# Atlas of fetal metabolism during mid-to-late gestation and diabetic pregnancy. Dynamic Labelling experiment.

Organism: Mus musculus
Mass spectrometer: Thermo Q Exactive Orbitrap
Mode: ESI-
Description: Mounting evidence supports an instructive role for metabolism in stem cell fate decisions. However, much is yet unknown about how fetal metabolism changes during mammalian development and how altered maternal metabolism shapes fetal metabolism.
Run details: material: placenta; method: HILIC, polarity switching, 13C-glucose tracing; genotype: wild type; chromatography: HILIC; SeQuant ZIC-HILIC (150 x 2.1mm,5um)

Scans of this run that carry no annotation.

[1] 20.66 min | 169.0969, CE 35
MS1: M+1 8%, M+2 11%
pk 169.0971 100, pk 71.0125 7, pk 125.0962 5, pk 87.0193 3, pk 165.0801 3

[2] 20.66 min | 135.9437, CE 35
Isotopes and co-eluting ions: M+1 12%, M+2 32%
pk 109.9406 100, pk 135.9437 61, pk 96.0315 7, pk 106.0396 7, pk 109.0393 6, pk 95.0237 4, pk 118.0397 4, pk 94.0396 3

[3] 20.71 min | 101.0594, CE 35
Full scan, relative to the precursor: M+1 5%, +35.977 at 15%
pk 57.0335 100, pk 89.7964 81

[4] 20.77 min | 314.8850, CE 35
pk 314.8842 100, pk 296.8743 89, pk 274.8929 11, pk 297.6907 4, pk 239.0975 4, pk 127.1472 4, pk 184.8877 4, pk 72.9989 3, pk 63.0443 3

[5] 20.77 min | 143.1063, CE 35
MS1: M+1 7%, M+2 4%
pk 143.1064 100, pk 99.0439 11, pk 101.0707 8, pk 116.0242 6, pk 125.0592 5, pk 78.9989 4

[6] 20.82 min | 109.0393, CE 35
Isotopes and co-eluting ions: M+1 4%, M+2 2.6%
pk 68.0128 100, pk 83.0238 18, pk 81.7243 14, pk 78.7487 14, pk 61.8933 12, pk 51.6287 12, pk 66.1714 11, pk 69.6423 11, pk 52.3966 11, pk 61.5325 10

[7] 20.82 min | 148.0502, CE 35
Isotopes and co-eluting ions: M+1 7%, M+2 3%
pk 106.0396 100, pk 107.0230 48, pk 122.0346 45, pk 82.0402 42, pk 129.8639 36, pk 65.9971 33, pk 122.0238 32, pk 92.9284 30, pk 125.9471 28

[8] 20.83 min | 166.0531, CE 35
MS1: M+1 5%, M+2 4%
pk 166.0530 100, pk 79.9559 38, pk 80.9636 3

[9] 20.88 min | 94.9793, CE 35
pk 76.9686 100, pk 94.9793 51, pk 58.9705 3

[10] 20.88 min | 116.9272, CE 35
pk 116.9271 100, pk 99.9244 23, pk 73.0281 4, pk 90.0084 1, pk 60.9918 1

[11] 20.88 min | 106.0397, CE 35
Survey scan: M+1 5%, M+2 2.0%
pk 106.0396 100, pk 65.0131 12, pk 64.0178 7, pk 79.0285 1

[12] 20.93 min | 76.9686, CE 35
pk 76.9686 100, pk 58.9705 4, pk 59.9839 2, pk 59.9659 1

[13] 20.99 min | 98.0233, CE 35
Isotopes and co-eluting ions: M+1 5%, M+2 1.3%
pk 98.0234 100, pk 70.0283 2, pk 61.5643 2, pk 58.5036 1, pk 85.7324 1, pk 78.1704 1, pk 54.1907 1, pk 51.3705 1

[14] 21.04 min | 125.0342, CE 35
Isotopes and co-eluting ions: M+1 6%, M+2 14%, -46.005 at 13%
pk 125.0344 100, pk 67.0287 34, pk 65.9971 23, pk 97.0281 14, pk 118.9125 9, pk 73.8858 8

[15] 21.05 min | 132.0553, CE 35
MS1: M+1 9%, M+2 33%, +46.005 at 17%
pk 91.0288 100, pk 106.0397 82, pk 65.0131 82, pk 115.0022 47, pk 92.0319 38, pk 82.0396 36, pk 106.0280 34, pk 71.0123 33, pk 115.9197 30, pk 92.0239 28

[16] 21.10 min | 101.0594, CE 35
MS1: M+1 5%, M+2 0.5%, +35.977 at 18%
pk 60.7916 100, pk 96.5645 99, pk 73.7582 98, pk 70.4979 86

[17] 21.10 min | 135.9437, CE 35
pk 109.9406 100, pk 135.9437 57, pk 96.0314 10, pk 109.0393 9, pk 106.0396 8, pk 95.0236 7, pk 118.0401 5, pk 67.0285 5, pk 65.0130 4

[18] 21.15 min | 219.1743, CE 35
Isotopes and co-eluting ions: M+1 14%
pk 219.1744 100, pk 133.1670 1, pk 63.9668 1

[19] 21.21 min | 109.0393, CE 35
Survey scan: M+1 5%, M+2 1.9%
pk 68.0127 100, pk 83.0485 15, pk 65.9968 13, pk 83.0237 11, pk 51.9106 9, pk 80.0932 9

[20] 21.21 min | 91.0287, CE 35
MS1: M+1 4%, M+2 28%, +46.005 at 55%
pk 91.0287 100, pk 74.9893 43, pk 75.9608 5, pk 64.0178 4

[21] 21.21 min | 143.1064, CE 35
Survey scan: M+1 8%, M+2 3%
pk 143.1063 100, pk 99.0438 10, pk 101.0708 6, pk 99.0805 5

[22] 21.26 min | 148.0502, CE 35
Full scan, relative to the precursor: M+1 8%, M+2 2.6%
pk 106.0395 100, pk 122.0233 54, pk 122.0340 43, pk 65.0129 34, pk 107.0234 32, pk 65.9970 28

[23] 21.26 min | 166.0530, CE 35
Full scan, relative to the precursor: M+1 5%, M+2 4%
pk 166.0530 100, pk 79.9559 37, pk 80.9638 3

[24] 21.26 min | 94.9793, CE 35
pk 76.9686 100, pk 94.9793 52, pk 58.9705 4

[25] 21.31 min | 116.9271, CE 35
pk 116.9271 100, pk 99.9243 21, pk 73.0280 5, pk 90.0083 3

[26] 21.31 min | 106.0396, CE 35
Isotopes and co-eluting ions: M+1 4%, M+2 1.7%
pk 106.0396 100, pk 65.0131 14, pk 64.0178 9, pk 79.0290 1, pk 82.0413 1, pk 65.9970 1, pk 67.9608 1, pk 80.0652 1

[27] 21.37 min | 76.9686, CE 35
pk 76.9686 100, pk 58.9705 3, pk 59.9839 3, pk 59.9659 1

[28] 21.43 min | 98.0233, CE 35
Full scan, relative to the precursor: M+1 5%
pk 98.0234 100, pk 96.5043 1, pk 79.6143 1, pk 83.1611 1, pk 54.3709 1, pk 51.6484 1

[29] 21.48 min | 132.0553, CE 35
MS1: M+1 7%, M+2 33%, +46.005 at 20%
pk 106.0396 100, pk 91.0287 90, pk 65.0131 62, pk 115.0021 47, pk 71.0126 35, pk 67.0288 33, pk 106.0473 32, pk 73.9050 31, pk 92.0241 25, pk 68.9942 24

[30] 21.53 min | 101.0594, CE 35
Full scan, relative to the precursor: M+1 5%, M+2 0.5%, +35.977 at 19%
pk 101.0594 100, pk 56.9943 4, pk 60.9917 3, pk 80.0103 1

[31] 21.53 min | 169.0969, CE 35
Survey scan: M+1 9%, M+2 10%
pk 169.0971 100, pk 125.0958 7, pk 71.0125 7, pk 142.0393 3, pk 154.8271 3, pk 66.9713 3, pk 67.9460 3, pk 63.8883 2

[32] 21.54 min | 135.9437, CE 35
pk 109.9406 100, pk 135.9437 67, pk 95.0237 9, pk 106.0397 9, pk 109.0393 8, pk 118.0394 7, pk 96.0315 6, pk 65.0132 6, pk 67.0287 6, pk 81.0445 4

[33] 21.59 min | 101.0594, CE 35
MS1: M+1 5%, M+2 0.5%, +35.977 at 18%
pk 75.6611 100

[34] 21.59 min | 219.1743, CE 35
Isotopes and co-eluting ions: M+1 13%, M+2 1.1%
pk 219.1745 100, pk 101.9035 1, pk 52.9206 1

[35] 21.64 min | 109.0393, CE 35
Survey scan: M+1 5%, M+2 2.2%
pk 68.0128 100, pk 83.0489 14, pk 105.0095 11, pk 63.0297 10, pk 83.0121 10, pk 85.9474 9

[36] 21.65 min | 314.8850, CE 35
pk 296.8742 100, pk 314.8842 96, pk 274.8930 10, pk 296.8406 5, pk 226.8411 4, pk 294.1983 4, pk 148.9654 3, pk 80.8686 3

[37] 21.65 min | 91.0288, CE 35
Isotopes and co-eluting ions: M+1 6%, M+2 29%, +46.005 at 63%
pk 91.0287 100, pk 74.9894 46, pk 75.9608 7, pk 64.0177 5, pk 65.0129 3, pk 75.9399 2

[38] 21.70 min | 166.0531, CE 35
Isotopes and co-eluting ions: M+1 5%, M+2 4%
pk 166.0530 100, pk 79.9559 37, pk 80.9638 3

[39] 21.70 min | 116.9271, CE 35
pk 116.9271 100, pk 99.9244 23, pk 73.0281 5, pk 90.0082 3

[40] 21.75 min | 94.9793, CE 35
pk 76.9686 100, pk 94.9793 54, pk 58.9705 4

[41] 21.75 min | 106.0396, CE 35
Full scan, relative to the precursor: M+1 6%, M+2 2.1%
pk 106.0397 100, pk 65.0131 14, pk 64.0179 9, pk 65.9970 1, pk 79.0286 1

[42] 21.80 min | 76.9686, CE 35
pk 76.9686 100, pk 58.9705 4, pk 59.9839 3, pk 59.9658 1

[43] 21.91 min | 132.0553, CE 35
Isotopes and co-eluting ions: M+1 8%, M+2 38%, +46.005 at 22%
pk 91.0286 100, pk 106.0397 74, pk 65.0131 63, pk 92.0245 33, pk 82.0397 27, pk 92.0319 24, pk 105.0441 23, pk 115.0019 23, pk 71.0126 23, pk 84.9572 20

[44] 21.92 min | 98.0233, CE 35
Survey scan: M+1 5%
pk 98.0234 100, pk 70.0283 2, pk 66.0088 1, pk 90.0637 1, pk 64.0290 1

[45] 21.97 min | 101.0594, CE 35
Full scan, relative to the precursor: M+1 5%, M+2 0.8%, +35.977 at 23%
pk 101.0594 100, pk 56.9944 6, pk 60.9915 3

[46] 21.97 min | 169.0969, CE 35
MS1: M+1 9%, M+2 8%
pk 169.0970 100, pk 71.0123 8, pk 125.0961 7, pk 63.0790 3, pk 80.9547 3, pk 137.8449 3, pk 150.0127 3

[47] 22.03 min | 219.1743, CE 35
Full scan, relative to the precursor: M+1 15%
pk 219.1744 100, pk 85.9489 1

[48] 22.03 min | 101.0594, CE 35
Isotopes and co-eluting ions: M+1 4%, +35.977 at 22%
pk 59.0126 100, pk 84.1449 86, pk 78.9304 85, pk 88.2230 82, pk 55.6682 82, pk 57.0328 74

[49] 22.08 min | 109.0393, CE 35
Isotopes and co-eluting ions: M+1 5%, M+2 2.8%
pk 68.0127 100, pk 65.9972 10, pk 83.0488 8, pk 69.0330 7, pk 62.9835 7

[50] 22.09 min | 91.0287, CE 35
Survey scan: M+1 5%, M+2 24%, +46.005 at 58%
pk 91.0287 100, pk 74.9894 34, pk 75.9608 7, pk 64.0179 3, pk 50.0022 2, pk 81.9341 1, pk 54.0192 1

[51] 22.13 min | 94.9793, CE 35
pk 76.9686 100, pk 94.9793 54, pk 58.9705 4

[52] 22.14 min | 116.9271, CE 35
pk 116.9271 100, pk 99.9244 23, pk 73.0281 7, pk 90.0084 3, pk 60.9917 1

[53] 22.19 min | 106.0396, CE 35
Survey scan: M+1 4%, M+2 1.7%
pk 106.0396 100, pk 65.0131 14, pk 64.0178 10, pk 79.0288 2, pk 70.9867 1

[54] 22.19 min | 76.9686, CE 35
pk 76.9686 100, pk 59.9839 4, pk 58.9705 3, pk 59.9658 1

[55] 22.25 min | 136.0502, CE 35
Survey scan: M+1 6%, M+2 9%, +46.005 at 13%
pk 109.9406 100, pk 136.0501 34, pk 96.0315 10, pk 106.0396 10, pk 109.0394 9, pk 118.0397 8, pk 65.0132 6, pk 67.0288 6, pk 81.0443 5, pk 95.0238 5

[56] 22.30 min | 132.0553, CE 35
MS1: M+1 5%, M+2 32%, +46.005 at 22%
pk 106.0395 100, pk 91.0285 86, pk 65.0131 58, pk 105.0441 36, pk 92.0322 29, pk 67.0286 25, pk 109.1189 23, pk 65.9969 19, pk 60.0489 15

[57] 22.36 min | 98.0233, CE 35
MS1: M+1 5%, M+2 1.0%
pk 98.0233 100, pk 70.0284 1, pk 69.0681 1, pk 74.7039 1

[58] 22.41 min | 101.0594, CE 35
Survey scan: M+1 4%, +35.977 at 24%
pk 52.7875 100, pk 52.2762 81, pk 60.5098 79, pk 53.9999 75, pk 52.1614 73

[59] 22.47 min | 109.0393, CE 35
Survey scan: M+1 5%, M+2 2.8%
pk 68.0127 100, pk 65.9972 13, pk 83.0487 12, pk 83.0238 9, pk 67.0287 8

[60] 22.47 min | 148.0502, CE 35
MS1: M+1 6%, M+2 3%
pk 106.0395 100, pk 122.0345 80, pk 107.0236 58, pk 65.9970 49, pk 79.0489 31, pk 122.0253 30, pk 121.0287 28, pk 82.0400 27, pk 73.0475 26

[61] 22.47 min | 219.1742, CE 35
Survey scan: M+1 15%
pk 219.1744 100, pk 68.2946 1

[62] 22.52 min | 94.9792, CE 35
pk 76.9686 100, pk 94.9793 55, pk 58.9705 3

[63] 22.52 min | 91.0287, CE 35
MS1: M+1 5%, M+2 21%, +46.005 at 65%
pk 91.0287 100, pk 74.9894 34, pk 75.9607 5, pk 64.0179 3, pk 65.0131 2, pk 50.0022 1

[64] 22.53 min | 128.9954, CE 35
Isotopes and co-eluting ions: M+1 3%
pk 128.9954 100, pk 58.9925 68, pk 68.9942 60, pk 85.0280 10, pk 111.0439 7, pk 69.0614 3, pk 66.9219 3

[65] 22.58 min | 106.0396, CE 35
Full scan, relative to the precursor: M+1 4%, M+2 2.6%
pk 106.0396 100, pk 65.0131 17, pk 64.0178 10, pk 79.0286 1, pk 53.9491 1

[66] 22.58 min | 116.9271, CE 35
pk 116.9271 100, pk 99.9243 21, pk 73.0281 7, pk 90.0083 4, pk 60.9917 1

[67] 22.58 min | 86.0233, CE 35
pk 86.0233 100, pk 62.5500 6

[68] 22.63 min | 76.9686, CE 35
pk 76.9686 100, pk 59.9839 4, pk 58.9705 3

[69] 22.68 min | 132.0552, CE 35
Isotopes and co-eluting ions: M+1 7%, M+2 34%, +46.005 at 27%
pk 91.0289 100, pk 106.0394 89, pk 65.0131 51, pk 115.9194 26, pk 82.0392 24, pk 105.0449 23, pk 106.0293 23, pk 92.0240 21

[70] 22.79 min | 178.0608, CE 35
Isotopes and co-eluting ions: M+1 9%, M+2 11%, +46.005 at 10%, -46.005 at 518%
pk 161.0449 100, pk 109.0396 58, pk 134.9716 46, pk 88.5955 43, pk 69.3219 43, pk 129.3784 43, pk 87.6884 42, pk 73.7554 39

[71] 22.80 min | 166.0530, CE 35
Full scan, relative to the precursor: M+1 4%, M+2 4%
pk 81.9516 100, pk 82.9592 8, pk 85.0389 7, pk 110.0234 5

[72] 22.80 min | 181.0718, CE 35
pk 154.0403 100, pk 159.2988 80, pk 108.0036 79, pk 91.6521 79, pk 106.4875 76, pk 63.4606 75, pk 88.3465 72, pk 66.1989 67, pk 56.8269 64, pk 55.4660 63

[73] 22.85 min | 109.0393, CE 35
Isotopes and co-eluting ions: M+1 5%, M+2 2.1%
pk 68.0127 100, pk 67.0289 11, pk 83.0489 9, pk 65.9972 8, pk 84.0073 8

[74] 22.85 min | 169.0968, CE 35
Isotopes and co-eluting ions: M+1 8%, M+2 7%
pk 169.0970 100, pk 71.0124 9, pk 125.0959 7, pk 142.0398 3, pk 64.0665 2, pk 67.0630 2, pk 63.8881 2

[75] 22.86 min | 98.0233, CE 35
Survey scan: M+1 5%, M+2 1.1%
pk 98.0234 100, pk 70.0285 3, pk 60.0206 1, pk 66.0082 1

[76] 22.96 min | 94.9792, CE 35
pk 76.9686 100, pk 94.9792 37

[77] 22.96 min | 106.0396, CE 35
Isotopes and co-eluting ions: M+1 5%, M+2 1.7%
pk 106.0396 100, pk 65.0131 15, pk 64.0178 9, pk 79.0289 1

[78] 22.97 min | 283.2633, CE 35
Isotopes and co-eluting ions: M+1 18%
pk 283.2633 100, pk 283.3272 1

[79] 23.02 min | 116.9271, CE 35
pk 116.9270 100, pk 99.9244 22, pk 73.0281 4, pk 76.9687 2, pk 90.0082 1, pk 94.9793 1

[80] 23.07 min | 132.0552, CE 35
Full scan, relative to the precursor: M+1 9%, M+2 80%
pk 115.9192 100, pk 106.0395 12, pk 91.0288 10, pk 102.7081 9, pk 72.2431 8, pk 56.4417 7, pk 82.3987 7, pk 54.6538 7, pk 67.5371 7

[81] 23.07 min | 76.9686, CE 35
pk 76.9686 100, pk 58.9705 1, pk 59.9659 1

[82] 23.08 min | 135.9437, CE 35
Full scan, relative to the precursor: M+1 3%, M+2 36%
pk 109.9406 100, pk 135.9436 71

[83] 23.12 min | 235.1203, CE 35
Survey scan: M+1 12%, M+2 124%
pk 235.1199 100, pk 177.0908 27, pk 218.0938 18, pk 220.1458 14, pk 121.0393 8, pk 207.1378 8, pk 220.0974 6, pk 217.1093 6, pk 217.0859 4, pk 179.1172 3

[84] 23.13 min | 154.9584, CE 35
pk 154.9583 100, pk 136.9472 2

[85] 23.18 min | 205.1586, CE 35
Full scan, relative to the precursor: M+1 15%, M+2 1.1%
pk 205.1587 100, pk 161.0596 1, pk 56.9944 1, pk 114.9636 1

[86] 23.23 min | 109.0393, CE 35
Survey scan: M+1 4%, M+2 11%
pk 98.6295 100, pk 68.2276 97, pk 106.7307 85, pk 79.8786 84, pk 68.0125 84, pk 99.8130 83

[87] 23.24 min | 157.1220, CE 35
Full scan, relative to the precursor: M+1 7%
pk 157.1222 100, pk 113.0596 12, pk 94.9916 5, pk 134.9712 3, pk 75.0387 3, pk 63.0876 3

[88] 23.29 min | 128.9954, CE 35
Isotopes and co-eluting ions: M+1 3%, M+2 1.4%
pk 128.9955 100, pk 58.9925 91, pk 68.9943 78, pk 85.0282 7, pk 111.0435 5, pk 69.0454 4, pk 56.0434 4

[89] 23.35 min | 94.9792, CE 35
pk 76.9686 100, pk 94.9792 61

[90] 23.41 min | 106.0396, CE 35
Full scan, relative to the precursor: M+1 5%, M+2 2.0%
pk 106.0397 100, pk 65.0132 12, pk 64.0179 11, pk 91.1866 3, pk 91.1816 3, pk 96.7266 2, pk 85.5609 2, pk 90.1325 2, pk 51.1145 2, pk 59.8560 2

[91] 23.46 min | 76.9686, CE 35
pk 76.9686 100, pk 58.9704 1, pk 59.9659 1

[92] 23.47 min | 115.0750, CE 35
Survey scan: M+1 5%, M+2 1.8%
pk 115.0751 100, pk 71.0488 30, pk 71.0124 22

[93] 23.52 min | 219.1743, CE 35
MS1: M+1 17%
pk 219.1744 100, pk 178.9443 1

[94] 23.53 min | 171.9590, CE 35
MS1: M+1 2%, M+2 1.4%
pk 161.8687 100, pk 50.0789 85

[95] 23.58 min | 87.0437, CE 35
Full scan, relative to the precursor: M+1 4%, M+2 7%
pk 87.0437 100, pk 73.6244 4, pk 70.2531 4, pk 52.2306 4, pk 56.9552 3

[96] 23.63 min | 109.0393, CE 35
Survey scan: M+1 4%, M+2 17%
pk 70.1922 100, pk 51.8135 97, pk 60.6444 94, pk 62.8646 90, pk 64.5549 89, pk 66.6925 87, pk 65.4882 86, pk 65.0304 86, pk 55.3046 79, pk 55.8459 77

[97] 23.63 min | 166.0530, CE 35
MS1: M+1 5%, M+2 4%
pk 166.0531 100, pk 79.9559 40, pk 80.9637 3

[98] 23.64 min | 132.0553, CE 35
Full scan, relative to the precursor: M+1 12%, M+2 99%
pk 115.9192 100, pk 65.0131 7, pk 82.1839 4, pk 89.5479 4, pk 77.3355 4, pk 75.4607 4, pk 104.5945 4

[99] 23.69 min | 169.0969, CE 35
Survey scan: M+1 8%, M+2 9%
pk 169.0971 100, pk 71.0124 6, pk 125.0958 5, pk 109.1498 2

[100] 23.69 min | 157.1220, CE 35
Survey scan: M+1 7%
pk 157.1221 100, pk 113.0592 13, pk 123.9660 3, pk 94.9919 3, pk 108.0563 2
